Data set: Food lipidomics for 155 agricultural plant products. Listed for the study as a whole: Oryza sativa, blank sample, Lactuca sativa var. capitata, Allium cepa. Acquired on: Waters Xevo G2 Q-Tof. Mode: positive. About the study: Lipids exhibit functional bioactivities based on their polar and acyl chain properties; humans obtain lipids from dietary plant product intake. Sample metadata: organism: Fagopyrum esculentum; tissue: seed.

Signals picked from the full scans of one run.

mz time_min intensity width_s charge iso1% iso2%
207.157 7.53 5.8e2 7 - - -
935.722 7.54 1.5e3 4 - - -
399.348 7.54 1.1e3 31 - - -
193.140 7.54 9.3e2 5 - - -
699.663 7.54 9.0e2 8 1 51 -
449.344 7.54 6.0e2 4 - - -
840.703 7.55 1.8e3 6 - - -
183.102 7.55 1.1e3 32 - - -
764.671 7.55 9.3e2 6 - - -
826.763 7.55 6.8e2 8 1 79 -
205.086 7.55 6.2e2 3 - - -
980.277 7.56 1.4e3 5 1 76 108
752.670 7.56 8.6e2 12 - - -
237.168 7.56 7.9e2 5 - - -
962.842 7.56 6.6e2 7 - - -
171.148 7.57 1.2e3 13 - - -
171.101 7.57 7.1e2 15 - - -
141.092 7.57 6.8e2 5 - - -
730.632 7.57 6.5e2 3 - - -
267.145 7.57 5.9e2 6 - - -
876.770 7.58 1.0e3 2 - - -
753.683 7.58 9.0e2 6 - - -
213.115 7.58 7.9e2 5 - - -
718.541 7.58 7.9e2 8 - - -
211.135 7.59 1.2e3 15 - - -
984.278 7.59 1.0e3 3 - - -
444.405 7.59 8.1e2 9 - - -
688.663 7.59 7.4e2 4 - - -
201.116 7.60 6.8e2 6 - - -
413.267 7.60 6.4e2 6 - - -
156.114 7.60 6.4e2 3 - - -
689.653 7.61 7.1e2 3 - - -
450.352 7.61 5.9e2 4 - - -
720.639 7.61 1.1e3 6 - - -
949.753 7.61 8.6e2 5 1 60 -
958.847 7.61 8.5e2 4 - - -
729.610 7.61 7.4e2 3 - - -
961.828 7.62 1.7e3 12 - - -
726.683 7.62 1.2e3 5 - - -
720.628 7.62 1.1e3 4 1 57 -
420.315 7.62 1.1e3 6 - - -
197.118 7.62 8.5e2 5 - - -
791.703 7.63 9.7e2 4 - - -
205.091 7.63 7.0e2 7 - - -
241.143 7.63 6.6e2 4 - - -
867.755 7.64 1.4e3 4 - - -
894.805 7.64 1.2e3 7 - - -
960.803 7.64 9.0e2 7 - - -
399.340 7.64 8.9e2 4 - - -
921.317 7.64 7.8e2 5 1 82 -
1006.863 7.64 6.8e2 10 - - -
193.142 7.64 6.1e2 8 - - -
817.707 7.66 1.7e3 7 - - -
816.700 7.66 1.7e3 8 - - -
904.798 7.66 1.4e3 14 - - -
171.150 7.66 1.0e3 67 - - -
869.710 7.66 1.0e3 5 - - -
947.829 7.66 8.5e2 7 - - -
182.194 7.66 6.4e2 6 - - -
960.831 7.67 1.5e3 10 - - -
869.727 7.67 8.4e2 5 1 89 -
920.730 7.67 7.6e2 6 - - -
949.795 7.67 6.4e2 10 - - -
209.119 7.67 6.1e2 9 - - -
866.783 7.69 1.8e3 8 - - -
169.087 7.69 1.8e3 30 - - -
704.634 7.69 1.2e3 6 - - -
716.522 7.69 9.8e2 10 - - -
1007.861 7.69 9.1e2 7 - - -
741.683 7.69 5.8e2 7 - - -
906.788 7.71 1.4e3 8 - - -
185.119 7.71 8.8e2 10 - - -
854.700 7.71 8.6e2 9 - - -
913.707 7.71 8.2e2 8 - - -
155.110 7.71 6.7e2 12 - - -
933.801 7.73 1.4e3 10 - - -
973.840 7.73 1.3e3 4 - - -
1033.877 7.73 9.3e2 9 - - -
1032.875 7.73 8.4e2 8 - - -
740.676 7.73 6.0e2 12 - - -
972.855 7.74 1.7e3 8 - - -
229.141 7.74 9.3e2 3 - - -
778.704 7.74 9.3e2 9 - - -
986.846 7.74 9.2e2 13 - - -
970.833 7.74 8.7e2 7 - - -
167.107 7.74 6.4e2 28 - - -
983.832 7.75 1.1e3 7 - - -
129.106 7.75 9.5e2 11 - - -
879.798 7.75 6.1e2 8 - - -
880.739 7.77 9.7e2 6 - - -
946.762 7.77 8.7e2 13 - - -
962.858 7.77 6.8e2 5 - - -
816.712 7.79 1.4e3 7 - - -
420.314 7.79 1.3e3 7 - - -
193.145 7.79 1.1e3 14 - - -
883.744 7.79 8.5e2 12 - - -
246.169 7.79 7.2e2 13 - - -
847.678 7.81 1.4e3 5 - - -
987.841 7.81 1.3e3 9 1 39 -
420.322 7.81 1.2e3 20 - - -
114.092 7.81 6.9e2 12 - - -
371.324 7.81 6.8e2 7 - - -
102.092 7.81 6.0e2 29 - - -
190.959 7.83 1.6e3 55 - - -
399.348 7.83 1.1e3 12 - - -
164.958 7.83 7.6e2 30 - - -
309.227 7.83 6.0e2 8 - - -
754.708 7.84 8.8e2 6 - - -
199.167 7.85 7.3e2 11 - - -
947.773 7.87 1.7e3 12 - - -
709.633 7.87 1.6e3 7 - - -
983.839 7.87 1.4e3 6 - - -
444.401 7.87 7.8e2 12 - - -
984.840 7.89 1.8e3 5 - - -
722.642 7.89 1.2e3 7 - - -
754.689 7.90 1.3e3 11 1 54 -
628.603 7.90 1.2e3 5 - - -
890.671 7.90 1.1e3 8 - - -
948.759 7.90 9.4e2 8 - - -
169.084 7.90 8.0e2 8 - - -
195.126 7.90 7.9e2 12 - - -
907.774 7.90 6.5e2 8 - - -
229.148 7.90 6.4e2 13 - - -
726.695 7.90 6.2e2 10 - - -
948.847 7.92 1.6e3 13 - - -
371.313 7.92 9.6e2 15 - - -
171.104 7.92 8.6e2 16 - - -
937.776 7.94 1.4e3 8 - - -
901.698 7.94 9.6e2 8 - - -
968.848 7.94 7.9e2 12 - - -
913.731 7.96 1.7e3 8 - - -
962.831 7.96 1.4e3 13 - - -
938.798 7.96 1.3e3 8 - - -
937.827 7.96 1.2e3 5 - - -
1054.296 7.96 8.9e2 7 - - -
227.128 7.99 1.6e3 36 - - -
830.727 7.99 1.0e3 12 - - -
988.851 8.01 1.7e3 9 1 59 -
932.827 8.01 1.5e3 13 - - -
940.739 8.01 1.4e3 9 - - -
780.720 8.01 1.3e3 17 - - -
831.712 8.01 7.4e2 10 - - -
205.089 8.01 6.9e2 18 - - -
924.753 8.03 1.2e3 11 - - -
951.804 8.03 1.0e3 17 - - -
996.331 8.03 9.5e2 6 - - -
781.711 8.03 8.6e2 13 1 49 -
428.381 8.06 7.0e2 24 - - -
309.226 8.06 6.0e2 18 - - -
228.196 8.08 1.8e3 41 - - -
887.777 8.08 1.7e3 6 - - -
768.708 8.08 1.2e3 14 1 66 -
915.779 8.08 9.8e2 6 - - -
848.748 8.08 7.0e2 9 - - -
253.143 8.08 5.9e2 13 - - -
806.724 8.11 1.8e3 7 - - -
949.784 8.11 1.8e3 10 - - -
985.839 8.11 1.3e3 11 - - -
129.103 8.11 1.1e3 36 - - -
718.531 8.11 7.9e2 41 1 62 -
167.113 8.11 6.1e2 11 - - -
877.695 8.13 9.1e2 11 - - -
420.318 8.13 8.8e2 32 - - -
769.723 8.13 8.2e2 14 - - -
207.159 8.13 6.1e2 32 - - -
768.698 8.15 1.6e3 9 1 48 -
297.243 8.15 6.9e2 13 - - -
711.668 8.15 6.6e2 10 - - -
213.146 8.15 6.2e2 16 - - -
716.515 8.18 8.4e2 60 - - -
955.828 8.18 7.5e2 13 - - -
288.178 8.18 7.4e2 15 - - -
986.865 8.22 1.8e3 12 - - -
973.885 8.22 1.4e3 18 - - -
103.111 8.25 1.1e3 20 - - -
795.727 8.29 1.7e3 13 - - -
926.810 8.29 1.3e3 14 - - -
984.846 8.29 1.1e3 12 - - -
228.201 8.32 1.4e3 16 - - -
999.880 8.32 7.0e2 12 - - -
195.124 8.32 6.4e2 11 - - -
863.714 8.36 1.5e3 6 - - -
862.778 8.36 1.5e3 12 - - -
949.872 8.36 1.4e3 11 - - -
975.876 8.36 1.2e3 18 - - -
710.671 8.36 7.1e2 10 - - -
427.379 8.39 1.6e3 25 - - -
237.164 8.39 9.4e2 24 - - -
927.777 8.39 6.4e2 10 - - -
917.794 8.42 1.5e3 12 - - -
949.843 8.42 1.2e3 14 - - -
961.843 8.42 1.1e3 20 - - -
809.750 8.42 1.1e3 14 - - -
930.805 8.42 6.2e2 22 - - -
976.888 8.46 1.3e3 12 - - -
719.535 8.46 8.9e2 16 - - -
960.840 8.46 7.0e2 10 - - -
1003.897 8.46 6.4e2 20 - - -
970.849 8.48 1.8e3 12 - - -
956.826 8.48 1.2e3 16 1 80 -
